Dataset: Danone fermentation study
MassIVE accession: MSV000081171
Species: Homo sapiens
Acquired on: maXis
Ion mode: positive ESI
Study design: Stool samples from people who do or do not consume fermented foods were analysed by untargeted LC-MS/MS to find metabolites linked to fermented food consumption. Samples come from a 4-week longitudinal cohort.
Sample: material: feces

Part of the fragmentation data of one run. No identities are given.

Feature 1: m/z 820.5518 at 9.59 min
strong (>30%): 820.552
medium (5-30%): 685.505 768.536 797.549 798.048 816.588 817.645 818.070 818.564
weak (<5%): 158.965 195.102 226.947 327.226 371.860 389.261 429.293 437.245 453.261 497.327 530.478 583.882 663.282 685.443 686.510 690.282 764.549 764.854 769.543 786.501 791.565 798.868 799.514 816.050 817.254 817.582 818.655

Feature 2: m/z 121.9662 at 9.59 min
strong (>30%): 121.965
weak (<5%): 107.073

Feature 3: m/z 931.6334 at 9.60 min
strong (>30%): 931.643
weak (<5%): 87.043 255.155 447.304 679.453 737.508 835.568 901.596 902.605 907.602 908.115 908.603 909.595 927.707 928.130 928.643 929.171 929.663

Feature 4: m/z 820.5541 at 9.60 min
strong (>30%): 820.553
medium (5-30%): 226.948 685.514 686.512 769.022 797.550 816.547 817.556 817.630 818.071 818.575
weak (<5%): 89.061 157.102 180.095 216.075 264.151 327.228 328.236 460.325 468.264 546.753 649.495 650.518 687.515 749.607 764.525 768.500 768.551 769.434 786.012 786.950 787.046 792.028 798.069 798.553 816.682

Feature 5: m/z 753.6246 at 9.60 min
strong (>30%): 753.620
medium (5-30%): 685.514
weak (<5%): 87.044 153.105 156.093 202.018 226.952 305.879 312.291 333.162 356.207 359.270 402.967 403.262 420.896 431.313 433.000 447.905 592.376 629.122 686.508 694.603 709.385 709.489 733.493 733.977 749.576 749.663 750.200 750.514 750.594 751.527 751.587

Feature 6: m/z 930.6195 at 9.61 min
strong (>30%): 930.619
medium (5-30%): 907.619 908.125 908.613 928.149 928.645
weak (<5%): 87.043 175.133 226.953 389.264 403.283 505.331 561.366 563.387 621.415 677.440 777.554 795.525 879.395 909.127 909.628 922.616 926.693 927.452 927.652 927.727 927.888 928.564 928.741

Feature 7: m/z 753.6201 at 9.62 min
strong (>30%): 753.621
medium (5-30%): 685.518
weak (<5%): 101.072 186.143 216.915 301.205 327.229 330.233 331.217 401.230 403.254 423.767 427.290 437.193 469.362 471.309 471.974 491.040 649.610 686.526 687.524 692.588 696.476 709.468 745.998 749.581 750.030 750.580 750.646 751.466 751.507 751.593 752.106

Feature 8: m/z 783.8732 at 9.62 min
strong (>30%): 783.873
medium (5-30%): 87.043 763.007 764.206 780.503 780.556 780.598 781.217 781.551 781.631 781.755 781.869 782.225
weak (<5%): 465.858 469.906 764.486 764.516 780.281 780.850 782.042

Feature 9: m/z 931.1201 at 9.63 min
strong (>30%): 931.120
medium (5-30%): 907.609 908.118 928.147 928.646 929.146
weak (<5%): 87.044 99.075 159.136 226.953 429.288 447.287 563.385 621.424 659.486 815.602 878.594 879.096 879.598 907.748 908.618 909.109 909.627 923.061 923.637 926.703 927.711 928.709

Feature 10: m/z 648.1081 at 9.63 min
strong (>30%): 337.106 648.108
medium (5-30%): 338.109 605.494 628.759 629.096 629.438 646.421 646.591
weak (<5%): 175.134 177.122 297.277 409.276 466.304 495.320 611.349 628.072 628.421 629.037 629.780 644.519 645.479 645.536 646.129

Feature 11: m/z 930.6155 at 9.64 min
strong (>30%): 930.618
medium (5-30%): 907.615 908.122 928.144 928.642
weak (<5%): 87.044 191.104 389.263 588.553 591.372 704.616 795.479 875.270 878.602 879.098 879.579 907.679 908.615 909.616 926.715 927.643 927.702 928.064 928.569

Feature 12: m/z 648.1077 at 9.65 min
strong (>30%): 337.104 648.106
medium (5-30%): 338.106 628.760 629.100 645.500 646.442
weak (<5%): 226.951 236.172 331.208 389.255 443.325 445.276 561.359 591.474 611.420 628.082 629.376 629.431 645.549 646.556

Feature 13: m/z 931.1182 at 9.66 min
strong (>30%): 931.121
medium (5-30%): 907.617 908.114 928.139 928.650 929.150
weak (<5%): 87.045 226.950 371.238 505.327 561.374 659.504 795.470 796.472 863.594 879.089 879.593 880.606 884.609 885.107 902.110 908.619 909.114 923.304 927.703 928.489 928.544 928.724

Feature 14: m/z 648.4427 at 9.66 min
strong (>30%): 337.105 648.443
weak (<5%): 81.033 175.133 225.113 247.830 298.290 325.897 338.109 362.919 387.234 612.392 628.418 629.102 629.415 645.415 645.555 646.429 646.521 646.781 646.921

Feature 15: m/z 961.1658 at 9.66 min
strong (>30%): 959.655 961.165
medium (5-30%): 685.511 686.518 930.611 931.123 931.635 932.136 957.693
weak (<5%): 90.979 150.131 226.952 403.265 659.508 753.505 795.477 822.490 823.518 894.663 908.100 911.625 923.625 932.623 933.097 956.737 956.881 956.978 957.037 957.468 957.749 958.161 958.211 958.710 959.187 959.491 959.559

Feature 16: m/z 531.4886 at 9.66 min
strong (>30%): 531.486
medium (5-30%): 90.977 158.965 226.949
weak (<5%): 80.945 91.062 123.106 131.079 132.968 144.081 160.972 189.157 203.016 213.017 216.127 227.956 230.119 243.093 243.210 275.200 304.976 343.747 362.929 365.120 394.879 416.420 443.050 446.235 459.405 497.334 512.482 528.479 528.560 529.348 529.403 529.518

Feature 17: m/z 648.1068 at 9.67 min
strong (>30%): 648.107
medium (5-30%): 337.103
weak (<5%): 117.089 186.121 215.145 244.166 248.158 285.852 286.188 338.106 409.267 438.293 445.276 447.291 628.760 629.086 629.431 645.430 645.486 645.576 646.437 646.589

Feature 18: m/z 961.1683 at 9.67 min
strong (>30%): 961.168
medium (5-30%): 930.614 931.119 931.628 958.686 959.651
weak (<5%): 218.921 226.949 403.247 534.402 548.311 622.429 659.499 661.485 679.450 685.502 686.520 795.536 821.484 822.491 873.613 892.665 907.623 931.045 931.548 932.135 932.646 935.535 937.155 956.753 957.572 957.685 957.744 958.190 958.449 959.183

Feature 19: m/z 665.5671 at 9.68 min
strong (>30%): 665.569
medium (5-30%): 226.952 362.928 648.104 648.434 663.459 663.520
weak (<5%): 90.977 158.963 307.723 365.104 365.138 368.379 460.916 473.999 509.333 512.690 526.697 605.741 647.442 662.081 662.447 662.504 662.544 662.763 663.051 663.109 663.551

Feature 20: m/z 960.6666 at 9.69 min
strong (>30%): 960.665
medium (5-30%): 958.693
weak (<5%): 226.953 337.105 389.253 402.241 447.296 563.381 621.425 631.412 661.482 679.443 685.521 686.514 795.482 821.493 822.485 854.577 895.379 907.617 930.616 931.115 931.563 931.632 932.147 932.633 956.727 956.969 957.315 957.471 957.708 958.199 958.455

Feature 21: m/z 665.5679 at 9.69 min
strong (>30%): 665.566
medium (5-30%): 663.451
weak (<5%): 90.978 158.961 226.951 283.262 290.102 302.220 311.291 337.091 351.225 362.939 381.306 496.317 575.403 638.127 648.445 662.092 662.404 662.451 662.566 662.621 662.971 663.529 663.568

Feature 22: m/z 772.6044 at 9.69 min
strong (>30%): 704.615 705.621
medium (5-30%): 226.947 401.233 706.636 726.610 768.642 769.592 770.603 772.610
weak (<5%): 107.970 112.077 133.078 158.962 159.147 177.120 200.949 301.206 334.155 367.206 402.235 485.339 498.910 583.524 648.777 704.500 704.710 705.544 727.502 727.617 735.666 758.349 768.580 769.168 769.541 770.518

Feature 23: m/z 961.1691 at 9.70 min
strong (>30%): 961.170
medium (5-30%): 959.656
weak (<5%): 102.079 213.108 226.952 337.103 389.246 528.318 563.375 631.404 685.526 821.489 853.589 894.701 930.625 931.124 931.629 932.161 932.643 956.752 957.684 957.763 957.975 958.077 958.189 958.303 958.696 959.194

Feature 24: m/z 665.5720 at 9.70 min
strong (>30%): 665.573
medium (5-30%): 90.977 226.952 663.456 663.552
weak (<5%): 158.961 221.162 227.953 263.257 311.928 312.291 362.928 365.144 430.893 463.364 609.655 620.315 647.310 648.106 648.440 662.422 662.584 662.778 663.117 663.937

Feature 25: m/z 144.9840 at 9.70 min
strong (>30%): 121.966
medium (5-30%): 123.964 131.963 144.982

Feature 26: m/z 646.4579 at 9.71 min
strong (>30%): 337.105
medium (5-30%): 99.081 117.089 157.106 186.129 233.180 247.834 267.178 325.219 342.225 371.244 380.249 409.269 438.303 447.290 496.824 563.366 641.443

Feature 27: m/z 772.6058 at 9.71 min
strong (>30%): 704.618 705.620
medium (5-30%): 158.965 226.948 401.229 706.629 768.579 769.582 770.532 770.605 772.596
weak (<5%): 81.032 117.090 186.124 261.153 267.180 292.861 325.208 380.247 409.271 429.271 430.903 635.444 659.492 660.471 666.565 712.394 720.819 727.602 728.498 729.522 735.594 755.244 768.398 769.661 770.417

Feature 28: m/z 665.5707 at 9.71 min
strong (>30%): 665.568
medium (5-30%): 362.928 648.113 648.445 663.463
weak (<5%): 158.964 226.927 226.955 264.923 311.292 365.141 380.333 391.354 430.915 510.173 614.412 647.781 661.956 662.106 662.437 662.485 662.578 662.714 662.766 663.033 663.091 663.539 663.785

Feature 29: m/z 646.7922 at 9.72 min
strong (>30%): 337.102
medium (5-30%): 186.125 244.162 247.828 267.170 273.186 286.858 287.198 305.871 371.236 387.231 389.253 409.262 438.276 447.296 621.423

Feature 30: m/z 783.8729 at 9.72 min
strong (>30%): 783.876
medium (5-30%): 780.637 781.532 781.587 781.650
weak (<5%): 124.087 186.133 226.949 472.312 473.272 497.329 659.494 768.193 779.517 779.618 780.528 781.202 781.882 782.036 782.219
